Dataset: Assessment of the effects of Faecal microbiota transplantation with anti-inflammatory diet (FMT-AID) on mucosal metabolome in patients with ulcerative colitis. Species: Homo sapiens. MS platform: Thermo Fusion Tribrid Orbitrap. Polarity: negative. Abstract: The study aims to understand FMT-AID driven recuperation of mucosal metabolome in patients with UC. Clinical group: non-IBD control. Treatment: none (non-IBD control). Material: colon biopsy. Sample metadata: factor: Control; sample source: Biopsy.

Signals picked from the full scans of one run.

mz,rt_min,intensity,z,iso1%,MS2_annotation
162.8421,1.65,4.6e5,-,-,
94.9250,1.65,3.9e5,-,-,
128.0353,1.71,8.8e5,-,-,
96.9696,1.74,1.8e6,-,-,H2O4P-
91.0036,1.74,1.5e6,-,-,
413.6506,1.74,3.1e5,-,-,
199.0371,1.80,2.0e6,-,-,C5H12O6P-
205.8397,1.83,3.0e6,-,-,
207.8367,1.83,2.7e6,1,2,
214.9882,1.83,6.3e5,1,5,
221.8519,1.86,1.2e6,1,23,
225.0171,1.86,7.4e5,1,6,
215.8686,1.86,6.5e5,-,-,
217.8656,1.86,3.9e5,-,-,
225.8459,1.86,3.7e5,-,-,
225.8974,1.86,3.7e5,-,-,
116.9284,1.89,3.7e6,-,-,
89.0243,1.89,2.9e6,-,-,
128.0352,1.89,1.9e6,1,6,
151.0260,1.92,6.2e6,1,8,
255.8225,1.92,1.2e6,-,-,
257.8195,1.92,1.1e6,-,-,
259.8165,1.92,3.9e5,-,-,
151.0260,1.98,9.3e6,1,5,
117.9285,1.98,4.2e5,-,-,
214.0218,1.98,3.2e5,-,-,
117.0190,2.01,1.4e6,1,7,
115.9206,2.01,9.0e5,-,-,
180.0666,2.01,4.3e5,-,-,
160.9354,2.01,3.2e5,-,-,
89.0243,2.04,2.6e6,-,-,
191.0197,2.04,9.5e5,1,6,Citric acid; C6H8O7 [M-H]-
395.0964,2.04,3.6e5,1,13,
279.0394,2.07,5.9e6,1,10,
360.9988,2.07,7.2e5,1,7,
361.0896,2.07,7.1e5,1,12,
243.0625,2.10,2.1e7,1,10,
289.0682,2.10,1.6e7,1,11,
306.0584,2.10,1.4e7,1,10,
341.0397,2.10,1.4e6,1,9,
111.0199,2.10,3.3e5,-,-,
311.0501,2.13,1.3e6,1,10,
302.0458,2.13,5.3e5,1,10,
387.9855,2.13,5.1e5,1,7,
135.0311,2.13,3.1e5,-,-,C5H3N4O-
116.9284,2.19,3.1e6,-,-,
91.0036,2.19,1.7e6,-,-,
318.0769,2.28,2.3e6,1,13,
103.0399,2.28,1.3e6,1,4,
171.0274,2.28,3.2e5,-,-,
91.0035,2.37,1.9e6,-,-,
146.9658,2.37,1.3e6,-,-,
130.0508,2.39,7.2e5,1,5,C5H8NO3-
116.9283,2.42,3.0e6,-,-,
91.0035,2.57,1.9e6,-,-,
235.9262,2.63,1.3e6,-,-,
207.9311,2.63,7.8e5,-,-,
116.9283,2.77,2.7e6,-,-,
89.0242,2.77,2.3e6,-,-,
91.0035,2.77,1.9e6,-,-,
135.0310,2.77,5.8e5,1,6,C5H3N4O-
235.9261,2.80,1.3e6,-,-,
350.1096,2.86,1.6e6,-,-,C13H20NO10-
91.0035,2.89,1.9e6,-,-,
116.9283,2.92,2.6e6,-,-,
103.0399,2.94,1.2e6,1,5,C4H7O3-
91.0035,3.06,2.0e6,-,-,
613.1398,3.06,3.0e5,-,-,
112.9855,3.12,1.1e6,-,-,
611.1455,3.15,4.0e6,1,25,
633.1274,3.15,8.2e5,1,22,
116.9283,3.29,2.6e6,-,-,
91.0035,3.29,2.1e6,-,-,
96.9600,3.29,3.2e5,-,-,
207.9311,3.44,8.2e5,1,3,
116.9283,3.49,2.6e6,-,-,
235.9261,3.49,1.6e6,-,-,
239.9030,3.49,3.3e5,-,-,
91.0035,3.55,2.1e6,-,-,
112.9854,3.55,1.3e6,-,-,
190.9283,3.64,5.9e5,1,3,
134.0470,3.70,3.0e5,-,-,
312.0952,3.73,3.3e6,1,12,
302.0663,3.73,6.0e5,1,9,
329.0854,3.73,3.7e5,1,10,
91.0035,3.76,2.1e6,-,-,
362.0511,3.79,9.8e5,1,11,
145.9306,3.82,3.2e5,-,-,
116.9284,3.84,2.6e6,-,-,
91.0035,3.84,2.1e6,-,-,
112.9855,3.84,1.4e6,-,-,
174.9559,3.84,6.7e5,-,-,
342.0446,3.87,4.3e5,1,10,C11H13NNaO10-
267.0730,3.90,6.3e6,-,-,
89.0243,3.90,1.7e6,-,-,
303.0508,3.96,1.7e6,1,10,
330.0698,3.96,1.5e6,1,10,
803.2373,3.96,1.3e6,1,33,
557.1374,3.96,1.1e6,1,18,C20H22N8NaO10-
326.0571,3.96,6.8e5,1,11,
